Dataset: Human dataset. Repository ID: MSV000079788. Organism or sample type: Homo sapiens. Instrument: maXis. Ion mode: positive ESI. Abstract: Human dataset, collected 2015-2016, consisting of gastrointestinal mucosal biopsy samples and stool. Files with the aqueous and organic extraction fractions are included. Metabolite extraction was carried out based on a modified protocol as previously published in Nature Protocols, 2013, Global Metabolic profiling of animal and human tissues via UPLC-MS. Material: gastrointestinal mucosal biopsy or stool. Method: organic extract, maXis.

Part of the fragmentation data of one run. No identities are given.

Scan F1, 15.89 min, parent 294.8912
60-100%: 117.9414
25-60%: 115.9477, 119.9358
5-25%: 60.9423, 90.9648, 98.9446, 116.9486, 118.9406, 120.9326, 125.9429, 133.9491, 158.9365, 159.0539, 167.0376, 176.9444, 177.9691, 180.0807, 190.8527, 195.9441, 213.9019, 229.9232, 229.9597, 231.9122, 247.9327, 253.0891, 267.0698, 278.1382, 293.1459

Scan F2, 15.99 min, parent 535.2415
60-100%: 535.2460
5-25%: 140.0237, 158.9448, 171.0262, 183.0307, 217.9809, 227.0650, 228.0995, 265.0455, 267.8910, 270.9217, 289.8565, 315.1349, 329.1216, 333.1471, 355.2042, 365.1035, 366.7385, 372.2247, 403.0954, 410.1252, 413.0487, 434.2592, 489.2987, 491.1646, 527.3971, 532.4117, 533.1458

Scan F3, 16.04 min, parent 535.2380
60-100%: 535.2384
5-25%: 113.1139, 160.9927, 171.9830, 183.0296, 184.0043, 196.0724, 224.9749, 228.0561, 282.1641, 298.2217, 300.8430, 315.1541, 323.0539, 332.8694, 347.0808, 355.1991, 365.1052, 379.1066, 392.9932, 398.9099, 401.1559, 402.0840, 433.2134, 487.2359, 532.3030, 532.3856, 533.2979

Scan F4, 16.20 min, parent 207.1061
60-100%: 124.0770, 148.0734, 149.0592, 150.0533
25-60%: 165.0983, 166.0820
5-25%: 94.0107, 96.0588, 107.0487, 108.0575, 119.0753, 121.0660, 132.0743, 135.0121, 137.0818, 147.0429, 147.9482, 151.0861, 152.0230, 160.0747, 161.0872, 162.0928, 163.0135, 165.0544, 167.0641, 168.0608, 189.0775, 207.1068

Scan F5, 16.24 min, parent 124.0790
60-100%: 124.0790
5-25%: 64.9210, 95.0540, 96.0644, 106.0622, 107.0525, 108.0594, 108.0739, 120.0751, 122.0710
0-5%: 103.9483, 108.0367, 109.0669, 109.9039

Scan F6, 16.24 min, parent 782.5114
60-100%: 146.9718, 599.4582, 782.5096
25-60%: 577.4771, 723.4418, 724.4477
5-25%: 184.0609, 467.2183, 578.4790, 600.4601, 601.4634
0-5%: 97.0944, 137.1215, 147.9718, 164.9781, 207.9841, 239.2145, 247.2305, 265.2334, 362.2479, 389.2785, 441.2089, 478.2889, 479.2939, 526.2847, 579.4835, 597.4368, 725.4439

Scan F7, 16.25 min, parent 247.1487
60-100%: 124.0788
25-60%: 148.0764
5-25%: 107.0539, 125.0809, 165.1022
0-5%: 149.0778, 189.0988

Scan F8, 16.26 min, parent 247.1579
60-100%: 124.0830
25-60%: 148.0816
5-25%: 107.0573, 125.0857, 165.1074
0-5%: 149.0842, 189.1083

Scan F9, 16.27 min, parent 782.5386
60-100%: 146.9768, 782.5384
25-60%: 577.4984, 599.4769, 600.4808, 723.4650
5-25%: 184.0675, 226.9464, 239.2272, 265.2426, 467.2334, 578.5013, 579.4976, 601.4824, 724.4693, 725.4694
0-5%: 109.0979, 147.9797, 148.9876, 164.9869, 247.2333, 294.9320, 306.8855, 389.2903, 441.2191, 478.3047, 504.3258, 598.4667

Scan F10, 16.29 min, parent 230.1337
60-100%: 148.0823, 230.1340
25-60%: 107.0602, 124.0819, 172.0818, 189.1079, 190.1129
5-25%: 92.0208, 103.0470, 104.0460, 118.9633, 121.0756, 123.0901, 125.0867, 145.0710, 147.0809, 149.0727, 149.1402, 150.0814, 155.0570, 156.0511, 162.1053, 173.0837, 190.0927, 199.1024, 200.1101, 214.1158, 228.1474

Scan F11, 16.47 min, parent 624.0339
60-100%: 622.0292
5-25%: 477.9878, 540.0054, 558.0129
0-5%: 331.9543, 351.9587, 393.9692, 413.9760, 415.9723, 455.9854, 475.9922, 541.0062, 624.0323

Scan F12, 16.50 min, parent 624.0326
60-100%: 622.0287
5-25%: 477.9881, 540.0051
0-5%: 331.9519, 351.9576, 393.9699, 413.9758, 415.9716, 455.9868, 475.9931, 558.0159, 624.0345

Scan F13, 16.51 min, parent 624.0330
60-100%: 622.0284
5-25%: 477.9886, 540.0042
0-5%: 331.9543, 393.9687, 413.9780, 415.9715, 455.9869, 475.9924, 558.0159, 624.0338

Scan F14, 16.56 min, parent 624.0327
60-100%: 622.0292
5-25%: 477.9876, 540.0045, 558.0156
0-5%: 269.9355, 331.9529, 393.9691, 413.9764, 415.9708, 455.9863, 475.9926, 541.0083, 624.0343

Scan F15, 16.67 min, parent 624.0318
60-100%: 622.0285
5-25%: 540.0051
0-5%: 393.9708, 413.9760, 455.9875, 475.9903, 477.9883, 558.0140, 624.0309

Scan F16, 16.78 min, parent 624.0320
60-100%: 622.0289
5-25%: 477.9885, 540.0043
0-5%: 393.9702, 455.9855, 475.9928, 541.0076, 558.0146, 624.0311

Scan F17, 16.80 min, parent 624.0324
60-100%: 622.0284
5-25%: 540.0049
0-5%: 393.9697, 413.9750, 415.9704, 455.9859, 475.9924, 477.9877, 558.0153, 624.0306
